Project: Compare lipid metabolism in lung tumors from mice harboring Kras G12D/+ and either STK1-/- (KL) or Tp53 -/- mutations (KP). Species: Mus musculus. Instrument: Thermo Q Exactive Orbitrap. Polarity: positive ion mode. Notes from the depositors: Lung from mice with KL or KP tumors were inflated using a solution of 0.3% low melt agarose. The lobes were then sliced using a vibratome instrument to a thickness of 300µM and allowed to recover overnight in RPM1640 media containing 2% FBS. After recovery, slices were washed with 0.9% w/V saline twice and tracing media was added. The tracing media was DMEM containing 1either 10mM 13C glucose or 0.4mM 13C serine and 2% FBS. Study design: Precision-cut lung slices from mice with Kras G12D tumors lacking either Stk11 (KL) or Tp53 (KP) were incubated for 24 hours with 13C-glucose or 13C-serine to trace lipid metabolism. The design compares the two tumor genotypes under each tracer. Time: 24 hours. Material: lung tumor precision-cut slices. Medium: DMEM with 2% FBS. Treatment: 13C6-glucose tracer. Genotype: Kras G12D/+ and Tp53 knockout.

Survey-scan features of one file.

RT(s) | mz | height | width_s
889 | 941.828 | 1.3e6 | 3
889 | 841.732 | 5.9e6 | 6
889 | 980.278 | 2.5e6 | 6
889 | 850.763 | 1.3e6 | 4
889 | 660.665 | 1.0e6 | 7
889 | 858.694 | 9.6e5 | 13
889 | 523.472 | 7.5e5 | 20
889 | 1758.552 | 6.5e5 | 18
889 | 1681.523 | 6.2e5 | 19
890 | 1000.833 | 3.6e6 | 50
890 | 927.783 | 8.2e5 | 13
891 | 956.776 | 1.4e6 | 23
891 | 804.684 | 7.9e5 | 9
891 | 829.688 | 6.2e5 | 12
892 | 998.817 | 1.7e6 | 17
892 | 601.509 | 6.6e5 | 17
892 | 1423.964 | 3.2e6 | 6
892 | 867.727 | 3.0e6 | 23
892 | 970.767 | 1.6e6 | 18
892 | 878.764 | 1.2e6 | 18
892 | 692.619 | 1.1e6 | 9
893 | 573.488 | 2.3e6 | 7
893 | 916.823 | 7.1e5 | 18
893 | 955.773 | 1.9e6 | 24
893 | 1445.947 | 1.4e6 | 7
893 | 623.503 | 1.1e6 | 8
893 | 1738.581 | 8.6e5 | 17
893 | 581.532 | 7.1e5 | 24
894 | 1440.991 | 3.4e6 | 8
894 | 939.796 | 9.5e5 | 16
894 | 552.507 | 9.0e5 | 21
894 | 894.743 | 6.9e5 | 9
894 | 866.724 | 4.8e6 | 25
894 | 640.651 | 1.2e6 | 6
894 | 945.833 | 8.7e5 | 18
895 | 909.770 | 4.3e6 | 21
895 | 657.582 | 6.6e5 | 8
896 | 926.780 | 1.4e6 | 13
896 | 942.828 | 1.1e6 | 14
896 | 869.734 | 6.8e6 | 21
896 | 831.731 | 1.8e6 | 7
896 | 830.700 | 1.2e6 | 9
897 | 913.844 | 1.9e6 | 21
897 | 925.745 | 8.4e5 | 27
897 | 801.738 | 3.3e6 | 12
897 | 917.699 | 2.8e6 | 20
898 | 682.671 | 1.5e6 | 6
898 | 800.672 | 1.1e6 | 10
898 | 875.756 | 7.9e5 | 11
898 | 817.792 | 6.7e5 | 5
899 | 1004.845 | 1.3e6 | 20
899 | 912.873 | 1.3e6 | 17
899 | 933.821 | 9.1e5 | 11
899 | 809.763 | 7.8e5 | 9
899 | 805.751 | 2.5e6 | 9
899 | 907.824 | 2.5e6 | 21
899 | 802.741 | 2.3e6 | 10
899 | 915.851 | 1.4e6 | 23
899 | 797.663 | 9.3e5 | 10
899 | 886.778 | 8.1e5 | 8
899 | 848.749 | 7.1e5 | 4
900 | 799.731 | 4.1e6 | 9
900 | 813.778 | 8.1e5 | 11
900 | 804.648 | 6.3e5 | 4
900 | 912.842 | 2.2e6 | 19
900 | 938.793 | 1.1e6 | 14
900 | 811.772 | 7.9e5 | 7
900 | 808.760 | 6.3e5 | 6
901 | 803.744 | 3.2e6 | 12
901 | 908.828 | 1.9e6 | 19
901 | 873.750 | 2.9e6 | 11
901 | 800.734 | 2.3e6 | 13
901 | 865.713 | 2.3e6 | 8
901 | 664.660 | 1.6e6 | 7
901 | 757.702 | 6.9e5 | 10
902 | 913.878 | 9.4e5 | 14
903 | 924.743 | 1.6e6 | 24
903 | 1551.363 | 1.3e6 | 5
903 | 646.681 | 1.2e6 | 6
903 | 1512.423 | 1.1e6 | 7
903 | 916.855 | 1.0e6 | 15
903 | 1556.398 | 2.1e6 | 7
903 | 911.840 | 1.8e6 | 18
903 | 1537.426 | 1.3e6 | 7
903 | 1477.348 | 1.0e6 | 8
903 | 1554.376 | 7.1e5 | 7
904 | 1322.264 | 6.6e6 | 5
904 | 614.623 | 4.1e6 | 8
904 | 656.664 | 3.0e6 | 7
904 | 709.692 | 2.8e6 | 7
904 | 638.654 | 2.7e6 | 6
904 | 1559.408 | 1.6e6 | 7
904 | 688.600 | 1.6e6 | 7
904 | 1529.382 | 1.1e6 | 6
904 | 648.688 | 1.1e6 | 5
904 | 849.752 | 9.5e5 | 9
904 | 670.711 | 7.3e5 | 6
904 | 1455.367 | 7.1e5 | 6
904 | 1534.412 | 3.1e6 | 6
904 | 666.698 | 1.5e6 | 6
904 | 662.684 | 1.2e6 | 7
904 | 642.668 | 8.7e5 | 6
904 | 660.678 | 8.1e5 | 7
905 | 1555.395 | 2.3e6 | 8
905 | 922.737 | 1.4e6 | 18
905 | 1491.007 | 1.1e6 | 6
905 | 664.691 | 1.3e6 | 6
905 | 1509.413 | 9.7e5 | 6
905 | 1456.370 | 8.9e5 | 6
905 | 1538.431 | 8.6e5 | 6
906 | 1533.411 | 1.9e6 | 7
906 | 1355.370 | 1.9e6 | 10
906 | 1558.405 | 1.5e6 | 8
906 | 1478.352 | 1.2e6 | 7
906 | 1474.979 | 7.6e5 | 8
906 | 557.533 | 2.5e6 | 8
906 | 1349.284 | 1.1e6 | 5
906 | 608.634 | 8.0e5 | 5
907 | 1326.300 | 1.5e6 | 5
907 | 1350.373 | 3.5e6 | 12
908 | 1348.280 | 8.9e5 | 6
908 | 1449.981 | 5.8e6 | 7
908 | 549.488 | 2.0e6 | 39
908 | 1356.370 | 8.2e5 | 9
909 | 869.745 | 6.0e6 | 13
909 | 871.750 | 4.6e6 | 15
909 | 698.642 | 4.0e6 | 6
909 | 847.698 | 3.7e6 | 12
909 | 716.634 | 2.6e6 | 17
909 | 1471.963 | 2.1e6 | 8
909 | 936.792 | 2.1e6 | 16
909 | 921.731 | 2.1e6 | 23
909 | 565.556 | 2.1e6 | 7
909 | 640.639 | 7.5e5 | 7
909 | 939.742 | 6.4e5 | 18
909 | 736.577 | 6.4e5 | 4
910 | 583.566 | 2.5e6 | 6
910 | 735.708 | 7.7e5 | 4
910 | 1451.987 | 2.7e6 | 7
911 | 872.752 | 1.7e6 | 10
911 | 718.635 | 1.2e6 | 5
911 | 986.912 | 8.3e5 | 29
911 | 916.824 | 7.5e5 | 25
911 | 1002.846 | 2.1e6 | 42
911 | 810.782 | 9.2e5 | 16
911 | 984.801 | 7.1e5 | 17
912 | 852.646 | 1.0e6 | 8
912 | 581.551 | 6.5e5 | 6
912 | 598.577 | 1.2e6 | 6
913 | 634.650 | 2.2e6 | 6
913 | 989.922 | 9.2e5 | 22
913 | 979.843 | 4.0e6 | 67
913 | 535.509 | 9.4e5 | 14
913 | 1027.852 | 8.0e5 | 20
914 | 920.311 | 1.2e6 | 6
914 | 846.737 | 5.2e6 | 24
914 | 985.890 | 8.3e5 | 22
914 | 856.680 | 7.2e5 | 7
915 | 916.739 | 5.9e6 | 12
915 | 858.792 | 1.4e6 | 15
915 | 1417.995 | 6.9e5 | 14
915 | 837.730 | 7.2e5 | 15
916 | 1400.968 | 6.2e5 | 12
916 | 808.776 | 4.4e6 | 19
916 | 875.722 | 1.9e6 | 16
916 | 909.809 | 1.2e6 | 19
916 | 811.786 | 8.9e5 | 17
916 | 924.705 | 7.9e5 | 10
917 | 1416.991 | 9.0e5 | 9
917 | 645.613 | 9.0e5 | 6
917 | 647.558 | 8.0e5 | 7
917 | 920.718 | 7.1e5 | 10
917 | 903.741 | 4.3e6 | 15
917 | 610.576 | 1.1e6 | 6
917 | 810.755 | 8.3e5 | 15
918 | 642.603 | 5.4e6 | 7
918 | 647.459 | 2.4e6 | 6
918 | 952.777 | 1.7e6 | 15
918 | 1399.965 | 7.0e5 | 14
919 | 904.776 | 1.2e6 | 17
919 | 915.820 | 1.6e6 | 27
919 | 883.764 | 1.5e6 | 21
919 | 867.727 | 1.4e6 | 9
919 | 609.524 | 9.0e5 | 22
919 | 935.825 | 7.3e5 | 8
920 | 908.806 | 2.3e6 | 23
920 | 953.779 | 1.2e6 | 15
920 | 699.678 | 1.2e6 | 14
920 | 888.811 | 1.1e6 | 19
920 | 850.689 | 6.3e5 | 13
921 | 945.765 | 6.2e6 | 13
921 | 576.507 | 1.8e6 | 24
921 | 781.460 | 1.7e6 | 7
921 | 866.768 | 1.4e6 | 18
921 | 982.880 | 1.2e6 | 20
921 | 860.807 | 1.2e6 | 22
921 | 1026.849 | 9.3e5 | 26
921 | 950.721 | 6.9e5 | 7
921 | 567.562 | 6.3e5 | 6
922 | 897.841 | 1.2e6 | 21
922 | 902.745 | 7.3e5 | 15
922 | 605.550 | 1.5e6 | 9
922 | 656.582 | 8.3e5 | 7
922 | 1745.543 | 6.8e5 | 9
923 | 565.556 | 6.4e6 | 6
923 | 600.593 | 5.7e6 | 6
923 | 583.566 | 5.5e6 | 6
923 | 882.761 | 4.5e6 | 21
923 | 942.755 | 3.9e6 | 16
923 | 575.503 | 3.4e6 | 31
923 | 874.719 | 1.9e6 | 15
923 | 624.593 | 8.2e5 | 7
923 | 968.761 | 8.0e5 | 18
923 | 580.538 | 6.3e5 | 26
923 | 537.524 | 4.5e6 | 24
923 | 887.838 | 4.2e6 | 21
923 | 787.746 | 3.3e6 | 9
923 | 887.807 | 3.3e6 | 19
923 | 969.765 | 2.2e6 | 24
923 | 603.535 | 2.0e6 | 27
923 | 893.827 | 2.0e6 | 19
923 | 540.534 | 1.2e6 | 19
923 | 901.884 | 7.4e5 | 15
923 | 790.695 | 7.1e5 | 12
924 | 784.734 | 9.1e5 | 9
924 | 1743.535 | 8.5e5 | 13
924 | 889.813 | 8.2e5 | 16
924 | 888.749 | 3.3e6 | 23
924 | 885.831 | 3.1e6 | 20
924 | 966.754 | 2.3e6 | 23
924 | 917.827 | 1.6e6 | 34
924 | 939.789 | 6.8e5 | 7
925 | 890.848 | 3.2e6 | 23
925 | 900.742 | 2.6e6 | 18
925 | 865.766 | 2.2e6 | 22
925 | 1739.584 | 2.1e6 | 14
925 | 891.760 | 1.1e6 | 17
925 | 702.676 | 1.1e6 | 7
925 | 896.868 | 8.6e5 | 20
925 | 886.772 | 1.5e6 | 13
925 | 891.821 | 1.4e6 | 14
925 | 1493.022 | 8.9e5 | 8
925 | 684.665 | 7.6e5 | 5
925 | 668.619 | 7.6e5 | 8
925 | 899.877 | 7.2e5 | 15
925 | 861.811 | 7.1e5 | 29
925 | 1746.545 | 6.6e5 | 15
926 | 1736.566 | 1.0e6 | 21
926 | 887.745 | 5.2e6 | 21
926 | 606.544 | 1.8e6 | 21
926 | 1426.984 | 1.7e6 | 13
926 | 890.817 | 1.1e6 | 20
926 | 1742.596 | 9.7e5 | 13
926 | 946.727 | 7.1e5 | 12
926 | 867.772 | 6.4e5 | 16
927 | 889.844 | 4.8e6 | 21
927 | 914.817 | 2.3e6 | 36
927 | 897.731 | 2.2e6 | 18
927 | 582.545 | 1.8e6 | 18
927 | 579.535 | 1.8e6 | 29
927 | 1494.025 | 8.3e5 | 8
927 | 897.871 | 8.1e5 | 19
927 | 663.697 | 7.8e5 | 6
927 | 680.754 | 7.0e5 | 6
927 | 920.771 | 6.3e5 | 9
927 | 842.724 | 7.2e6 | 25
927 | 885.770 | 5.8e6 | 24
927 | 883.824 | 4.9e6 | 21
927 | 1443.007 | 2.6e6 | 10
927 | 674.642 | 1.9e6 | 7
927 | 578.513 | 1.8e6 | 19
927 | 890.756 | 1.7e6 | 19
927 | 895.865 | 1.7e6 | 18
927 | 668.714 | 1.6e6 | 6
927 | 889.753 | 1.4e6 | 18
927 | 921.833 | 1.3e6 | 18
927 | 903.719 | 8.6e5 | 21
927 | 1744.537 | 8.4e5 | 16
927 | 676.741 | 8.4e5 | 5
927 | 669.622 | 6.7e5 | 8
927 | 682.761 | 6.6e5 | 6
928 | 656.674 | 6.3e6 | 6
928 | 891.851 | 3.9e6 | 20
928 | 886.834 | 2.9e6 | 20
928 | 664.700 | 1.5e6 | 7
928 | 1741.592 | 1.3e6 | 9
928 | 660.687 | 1.3e6 | 7
928 | 573.488 | 1.1e6 | 9
928 | 672.727 | 1.0e6 | 6
928 | 1447.962 | 9.9e5 | 12
928 | 1514.438 | 7.1e5 | 5
928 | 898.843 | 6.9e5 | 9
928 | 896.805 | 6.7e5 | 12
928 | 1425.980 | 2.1e6 | 13
928 | 1738.581 | 1.6e6 | 14
928 | 868.775 | 8.5e5 | 18
928 | 831.767 | 8.1e5 | 21
928 | 905.755 | 7.0e5 | 6
929 | 607.548 | 8.0e5 | 17
929 | 678.747 | 6.5e5 | 5
929 | 696.686 | 3.7e6 | 8
929 | 604.538 | 7.9e5 | 20
930 | 894.861 | 1.3e6 | 22
930 | 1445.013 | 1.3e6 | 12
930 | 878.762 | 1.6e6 | 30
930 | 780.708 | 8.5e5 | 14
931 | 828.743 | 2.7e6 | 16
931 | 933.810 | 2.3e6 | 24
931 | 898.697 | 7.8e5 | 10
931 | 824.682 | 7.8e5 | 11
932 | 913.796 | 1.2e6 | 9
932 | 846.753 | 9.1e5 | 8
932 | 1737.569 | 6.6e5 | 6
932 | 592.574 | 6.6e5 | 7
932 | 899.764 | 2.9e6 | 13
932 | 825.747 | 1.7e6 | 14
933 | 857.750 | 1.7e6 | 11
933 | 900.704 | 1.5e6 | 10
933 | 609.581 | 1.5e6 | 7
933 | 899.730 | 9.9e5 | 10
933 | 1737.496 | 7.2e5 | 14
933 | 693.637 | 5.2e6 | 18
933 | 867.813 | 1.8e6 | 18
933 | 898.760 | 1.7e6 | 9
933 | 864.803 | 1.5e6 | 24
933 | 905.781 | 1.5e6 | 11
933 | 823.679 | 1.4e6 | 18
933 | 826.689 | 1.1e6 | 10
933 | 1004.860 | 9.2e5 | 13
933 | 845.749 | 8.7e5 | 6
933 | 915.742 | 7.6e5 | 21
933 | 697.589 | 7.1e5 | 14
933 | 990.925 | 6.9e5 | 25
933 | 1517.022 | 6.7e5 | 10
934 | 1734.548 | 1.4e6 | 14
934 | 897.695 | 1.1e6 | 15
934 | 1731.538 | 1.1e6 | 8
934 | 932.806 | 3.2e6 | 18
934 | 626.608 | 2.5e6 | 7
934 | 591.571 | 1.4e6 | 7
935 | 1054.297 | 2.6e6 | 6
935 | 934.814 | 1.1e6 | 21
935 | 783.718 | 8.9e5 | 16
935 | 1499.993 | 6.3e5 | 8
935 | 855.745 | 1.4e6 | 17
935 | 829.761 | 6.6e5 | 3
935 | 1518.026 | 6.4e5 | 11
936 | 1055.298 | 3.1e6 | 6
936 | 694.640 | 1.5e6 | 19
936 | 978.761 | 1.5e6 | 20
937 | 647.653 | 6.1e6 | 7
937 | 686.642 | 7.1e5 | 7
937 | 926.740 | 6.5e5 | 9
938 | 958.818 | 6.3e5 | 21
938 | 880.736 | 1.8e6 | 18
939 | 856.748 | 1.3e6 | 8
939 | 551.503 | 4.4e6 | 24
939 | 742.650 | 4.1e6 | 18
939 | 954.761 | 1.2e6 | 17
939 | 930.757 | 1.0e6 | 40
939 | 1730.516 | 7.4e5 | 8
940 | 902.782 | 3.6e6 | 19
941 | 977.757 | 1.6e6 | 21
941 | 1018.776 | 8.3e5 | 12
941 | 925.736 | 8.2e5 | 11
941 | 1493.022 | 7.8e5 | 9
941 | 1019.780 | 2.8e6 | 10
941 | 914.793 | 2.4e6 | 19
941 | 552.507 | 2.0e6 | 20
941 | 953.757 | 1.7e6 | 37
941 | 1727.509 | 1.5e6 | 12
942 | 893.699 | 6.4e6 | 21
942 | 690.676 | 1.1e6 | 6
942 | 672.665 | 9.3e5 | 7
942 | 1016.771 | 2.6e6 | 11
942 | 1732.463 | 1.3e6 | 15
942 | 965.809 | 1.3e6 | 13
943 | 1778.526 | 8.4e5 | 9
943 | 905.750 | 6.3e5 | 3
944 | 1729.514 | 9.6e5 | 13
944 | 996.802 | 7.3e6 | 16
944 | 1469.023 | 7.3e6 | 10
944 | 599.503 | 5.9e6 | 12
944 | 1473.978 | 2.8e6 | 10
944 | 929.749 | 2.7e6 | 22
944 | 956.808 | 2.4e6 | 20
944 | 1475.987 | 1.6e6 | 8
945 | 1704.511 | 9.1e5 | 20
945 | 1001.756 | 6.9e5 | 15
945 | 944.826 | 6.6e5 | 23
945 | 1451.996 | 5.0e6 | 10
945 | 601.519 | 4.1e6 | 10
946 | 795.717 | 2.6e6 | 12
946 | 1728.510 | 1.9e6 | 14
946 | 815.675 | 1.8e6 | 6
946 | 959.858 | 1.0e6 | 21
946 | 966.809 | 7.3e5 | 7
946 | 1735.473 | 6.5e5 | 4
947 | 942.754 | 6.5e6 | 23
947 | 997.805 | 4.8e6 | 18
